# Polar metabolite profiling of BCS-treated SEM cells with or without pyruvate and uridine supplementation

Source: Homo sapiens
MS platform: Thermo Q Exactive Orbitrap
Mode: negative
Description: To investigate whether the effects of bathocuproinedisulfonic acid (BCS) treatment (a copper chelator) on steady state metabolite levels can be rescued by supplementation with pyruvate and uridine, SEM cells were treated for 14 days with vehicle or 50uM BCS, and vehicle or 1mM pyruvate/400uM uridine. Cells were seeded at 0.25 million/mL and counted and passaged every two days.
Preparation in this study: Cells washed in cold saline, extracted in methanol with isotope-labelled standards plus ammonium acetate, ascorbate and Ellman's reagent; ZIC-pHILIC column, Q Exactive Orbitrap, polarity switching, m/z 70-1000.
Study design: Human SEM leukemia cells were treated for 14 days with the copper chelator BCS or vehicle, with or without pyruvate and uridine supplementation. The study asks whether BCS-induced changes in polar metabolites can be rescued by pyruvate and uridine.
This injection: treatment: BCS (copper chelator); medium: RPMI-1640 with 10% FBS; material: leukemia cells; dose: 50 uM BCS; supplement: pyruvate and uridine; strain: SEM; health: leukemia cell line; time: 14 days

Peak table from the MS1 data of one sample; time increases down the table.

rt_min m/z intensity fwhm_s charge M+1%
15.26 410.988 6.6e4 19 - -
15.28 432.942 1.0e5 17 1 19
15.28 80.965 3.6e5 9 - -
15.28 135.945 1.3e5 278 - -
15.28 167.976 1.0e5 15 - -
15.28 322.980 8.5e4 18 - -
15.28 212.973 7.6e4 17 - -
15.30 366.970 7.0e4 22 - -
15.31 168.984 8.7e4 19 - -
15.36 105.019 4.0e5 152 - -
15.36 112.988 2.1e5 8 - -
15.41 426.955 9.7e4 12 - -
15.41 93.019 7.7e4 67 - -
15.44 115.076 7.5e5 17 - -
15.44 121.029 7.2e5 6 - -
15.44 74.991 1.9e5 322 - -
15.44 149.010 8.0e4 148 - -
15.51 444.947 1.0e5 19 - -
15.59 141.002 1.7e5 17 - -
15.59 184.991 5.9e4 17 - -
15.62 129.019 5.9e5 25 - -
15.62 112.988 2.0e5 16 - -
15.72 115.076 8.5e5 39 - -
15.72 121.029 7.2e5 28 - -
15.72 351.003 6.2e4 14 - -
15.77 271.987 1.2e5 11 - -
15.78 406.903 1.2e5 139 1 20
15.85 93.019 6.6e4 61 - -
15.93 112.988 1.7e5 12 - -
15.93 173.958 6.3e4 227 - -
15.98 129.019 5.9e5 30 - -
16.00 363.977 1.5e5 16 - -
16.01 121.029 6.4e5 9 - -
16.11 112.988 1.3e5 6 - -
16.14 154.947 1.7e5 232 - -
16.24 110.025 3.0e5 28 - -
16.24 112.988 1.6e5 9 - -
16.24 232.925 1.0e5 95 - -
16.35 172.958 5.5e5 187 - -
16.45 121.029 6.6e5 22 - -
